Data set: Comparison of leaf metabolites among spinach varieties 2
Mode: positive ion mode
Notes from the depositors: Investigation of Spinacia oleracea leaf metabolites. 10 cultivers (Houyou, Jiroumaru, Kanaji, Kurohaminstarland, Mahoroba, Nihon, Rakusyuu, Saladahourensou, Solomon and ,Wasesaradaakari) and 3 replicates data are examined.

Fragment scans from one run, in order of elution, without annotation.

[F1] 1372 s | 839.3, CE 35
387.4:6 493.3:8 504.3:7 515.4:10 520.5:7 615.2:7 619.2:9 641.5:9 658.5:15 659.3:86 670.2:12 677.0:27 680.5:11 694.5:6 708.6:11 709.7:11 764.7:8 766.6:8 776.5:12 779.1:9 789.4:21 795.4:7 802.3:18 804.3:16 806.9:9 820.8:100 821.5:83 830.4:10

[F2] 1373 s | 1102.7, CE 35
339.1:7 372.2:5 485.4:20 486.3:13 487.4:5 504.3:4 514.2:5 536.9:5 599.5:5 607.3:9 608.4:12 647.3:25 648.3:31 665.3:93 666.3:100 745.2:4 746.4:7 875.7:5 891.4:4 892.4:15 893.3:9 970.5:4 971.6:8 989.6:4 1043.4:5 1044.4:20 1083.7:8 1084.7:48

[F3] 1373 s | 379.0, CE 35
310.0:30 311.0:100

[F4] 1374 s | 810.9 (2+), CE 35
439.2:2 456.3:2 665.9:9 666.5:7 680.1:51 680.9:4 722.5:11 727.8:6 736.6:100 737.5:9 788.1:20 789.1:2 793.2:6 794.1:5 801.7:5 994.4:4 1065.5:8 1066.5:4 1164.5:18 1165.6:11 1166.7:2 1221.6:8 1222.6:4

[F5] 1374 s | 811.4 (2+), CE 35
308.4:3 439.2:3 456.3:3 666.2:13 667.1:3 680.2:48 681.0:16 722.8:13 723.6:5 727.7:3 728.5:4 736.7:100 737.5:35 788.2:21 789.0:6 793.6:10 794.6:4 801.9:8 802.5:3 994.4:3 995.3:3 1065.5:5 1066.6:6 1164.5:11 1165.6:16 1166.6:5 1221.6:4 1222.7:6

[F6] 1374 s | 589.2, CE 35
177.1:4 229.1:5 251.2:5 291.3:9 311.2:53 313.1:6 315.1:6 323.2:49 325.2:5 331.3:5 335.3:11 337.2:9 341.2:8 347.2:10 353.4:6 365.2:5 377.1:12 389.4:5 399.2:5 401.2:15 434.8:5 486.5:7 504.9:4 523.1:22 541.4:26 559.2:100 562.8:6 571.2:21

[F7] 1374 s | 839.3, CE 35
520.6:6 539.2:6 552.4:4 609.4:7 627.3:13 641.4:5 659.0:37 695.3:12 709.4:4 756.5:12 761.1:6 764.2:10 765.0:6 769.5:4 776.3:8 779.3:5 782.5:25 785.1:4 785.7:7 789.2:9 791.2:5 803.5:3 807.1:5 808.3:4 810.6:7 816.8:8 821.2:100 822.3:6

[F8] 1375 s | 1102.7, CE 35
339.3:8 340.2:4 372.2:3 391.3:5 485.3:20 486.3:23 487.3:8 504.3:6 505.3:4 514.3:4 536.3:6 537.3:3 607.3:9 608.3:10 647.2:26 648.4:34 665.3:84 666.3:100 745.3:3 891.3:4 892.4:16 893.4:9 971.5:10 989.5:3 1044.3:27 1074.5:4 1083.9:9 1084.5:50

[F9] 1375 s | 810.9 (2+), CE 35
308.3:4 439.2:3 456.2:4 626.4:3 666.1:19 667.1:3 680.1:77 681.0:7 722.5:14 723.2:9 727.4:2 728.2:6 736.3:100 737.0:77 787.9:13 788.6:22 793.2:13 794.1:4 801.7:7 994.5:6 1065.4:10 1066.5:7 1164.5:23 1165.5:13 1166.4:3 1221.6:12 1222.6:6 1223.7:2

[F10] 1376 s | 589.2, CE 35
217.3:4 219.1:3 229.1:5 271.2:4 277.2:3 291.3:10 311.3:31 315.2:5 323.1:47 325.2:9 333.1:4 335.2:9 341.3:4 347.3:13 353.3:8 365.1:7 377.3:3 379.1:4 401.2:7 419.2:10 435.0:3 437.1:3 505.3:9 523.1:21 541.2:24 553.2:3 559.1:100 571.3:10

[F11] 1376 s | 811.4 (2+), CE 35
308.3:5 456.2:3 666.2:18 667.0:4 671.4:3 680.2:62 681.0:16 722.7:15 723.6:4 728.0:7 736.4:76 737.1:100 788.2:27 789.1:8 793.1:6 794.1:7 801.7:9 802.6:4 994.4:5 995.6:3 1065.5:8 1066.5:8 1164.6:26 1165.6:16 1166.6:7 1221.6:7 1222.6:7 1223.7:2

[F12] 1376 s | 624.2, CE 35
279.1:4 311.2:14 323.1:14 335.1:5 341.2:5 353.3:3 411.4:4 412.3:3 505.1:5 523.3:21 541.2:15 559.1:87 588.4:25 589.0:100

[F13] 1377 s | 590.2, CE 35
176.3:3 201.4:4 227.1:3 292.1:6 308.1:5 311.3:26 312.2:35 322.5:4 323.3:14 324.2:22 326.0:6 335.1:5 336.2:6 341.1:3 342.1:4 346.8:3 365.3:5 399.1:3 400.0:3 402.2:7 414.3:3 419.9:6 428.3:6 524.2:14 536.3:4 542.2:20 560.1:100 572.2:21

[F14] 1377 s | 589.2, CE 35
175.1:3 229.2:5 241.0:2 279.2:2 291.2:5 295.2:2 311.1:27 323.1:39 325.3:5 333.3:2 335.2:8 347.1:6 353.1:4 365.2:8 377.2:5 399.1:3 401.2:10 417.1:3 419.0:4 435.2:5 505.2:6 523.1:19 541.2:22 553.0:2 559.1:100 571.2:3

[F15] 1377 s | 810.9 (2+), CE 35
308.2:3 666.1:12 671.2:3 680.1:50 680.9:5 722.7:14 727.3:2 728.1:3 736.6:100 737.5:11 788.2:19 793.1:7 794.1:2 801.6:4 994.4:5 1065.5:7 1066.5:4 1164.5:17 1165.5:10 1221.6:7 1222.6:5

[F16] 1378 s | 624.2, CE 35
311.1:15 323.2:10 335.2:3 341.1:5 353.3:2 487.0:2 505.2:3 523.1:14 541.1:14 559.2:66 588.9:100

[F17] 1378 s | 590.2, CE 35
175.2:5 215.1:3 229.4:3 284.1:4 292.2:3 311.2:9 312.2:28 323.1:23 324.2:33 336.2:4 340.9:7 342.2:5 353.3:4 354.1:3 366.3:6 378.2:10 380.2:5 399.1:3 418.2:4 420.3:5 436.2:4 448.5:3 505.9:8 524.2:24 542.0:36 558.9:10 560.0:100 572.1:10

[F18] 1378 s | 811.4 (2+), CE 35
308.3:3 439.1:2 456.3:2 666.2:9 667.0:2 680.2:42 681.1:9 722.6:6 723.2:8 728.0:5 736.8:100 737.6:24 788.5:20 793.3:7 794.0:4 794.8:4 801.8:6 994.5:3 995.6:3 1065.5:6 1066.5:4 1164.6:13 1165.6:13 1166.5:5 1221.6:4 1222.6:8

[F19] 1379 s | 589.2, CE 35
175.2:3 187.3:3 229.0:5 241.2:3 279.2:3 291.2:7 311.2:43 323.2:52 325.2:7 333.4:3 335.2:7 341.2:5 347.3:8 353.2:4 359.3:4 365.3:4 377.1:6 383.3:3 401.1:12 417.2:5 419.0:5 435.0:4 437.4:3 505.1:14 523.2:25 541.1:27 559.1:100 571.2:5

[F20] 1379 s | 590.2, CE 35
175.1:5 230.2:5 295.4:4 311.3:12 312.2:15 323.1:12 324.2:19 333.2:5 335.1:4 336.3:6 348.2:11 366.3:5 378.3:8 379.4:7 383.7:4 402.3:5 414.3:4 420.2:14 436.2:4 443.4:4 472.4:5 488.2:4 506.2:9 524.1:24 541.5:5 542.2:28 560.1:100 572.1:4

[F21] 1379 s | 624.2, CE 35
311.2:13 323.2:14 335.2:2 341.1:4 353.2:2 365.2:2 377.3:3 504.9:2 523.2:17 541.2:17 559.2:89 588.4:16 589.1:100

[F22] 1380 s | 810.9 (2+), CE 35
308.3:3 538.3:3 555.4:2 666.1:19 667.1:4 680.1:100 681.2:8 691.3:2 722.7:25 723.5:2 727.4:5 728.1:6 736.3:91 737.0:99 788.1:36 792.9:7 793.7:9 801.7:7 994.4:8 995.5:4 1065.5:14 1066.5:6 1164.5:32 1165.6:19 1166.7:3 1221.5:11 1222.5:6 1358.6:3

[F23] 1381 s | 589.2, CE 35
175.1:5 229.1:4 279.2:2 291.2:7 311.2:45 315.3:2 321.2:3 323.2:52 325.2:4 333.2:2 335.2:10 340.8:3 341.4:3 347.2:8 353.2:3 365.2:6 373.3:2 377.2:7 399.3:2 401.3:12 417.2:4 419.2:5 435.0:2 505.1:10 523.1:17 541.1:26 559.2:100 571.3:5

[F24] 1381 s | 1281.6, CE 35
795.0:47 1210.3:100

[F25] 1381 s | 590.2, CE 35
242.2:5 279.7:5 281.0:3 283.2:4 291.2:5 309.3:8 311.3:9 312.2:20 323.2:20 324.3:23 325.4:3 335.1:4 336.3:8 338.3:4 341.0:8 369.3:3 378.0:11 402.3:10 450.4:3 462.2:6 469.3:4 506.2:19 517.4:3 524.2:20 532.6:6 542.2:12 560.0:100 572.3:11

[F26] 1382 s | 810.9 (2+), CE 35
308.3:3 456.4:2 666.0:14 680.1:52 681.0:3 722.6:12 723.6:2 727.7:4 728.4:3 736.6:100 737.4:9 788.1:19 789.0:4 793.3:11 794.0:4 801.8:5 994.5:4 1065.4:8 1066.6:3 1164.5:15 1165.6:10 1221.5:7 1222.6:5

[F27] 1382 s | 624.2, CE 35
311.2:16 323.1:13 325.3:4 341.1:9 411.4:4 523.1:21 541.1:20 559.1:79 588.9:100

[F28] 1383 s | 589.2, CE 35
203.2:2 229.3:5 251.2:4 291.3:7 311.2:46 315.4:2 321.3:3 323.2:48 325.4:2 335.1:9 337.1:2 341.0:5 347.2:5 353.2:4 359.1:3 365.3:6 377.1:8 383.1:4 401.2:12 419.2:5 435.2:5 437.0:3 505.1:13 523.3:22 541.2:40 553.3:3 559.1:100 570.9:4

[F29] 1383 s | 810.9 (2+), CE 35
666.1:12 671.5:3 679.8:29 680.5:26 722.7:14 727.9:8 736.6:100 737.5:10 788.1:18 792.9:2 793.6:8 801.7:5 994.4:3 1065.4:5 1066.5:3 1164.5:18 1165.5:10 1166.6:3 1221.6:6 1222.5:4

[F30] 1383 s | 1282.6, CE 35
813.5:18 814.5:15 1201.6:16 1218.4:15 1237.2:100 1239.0:74 1258.0:72
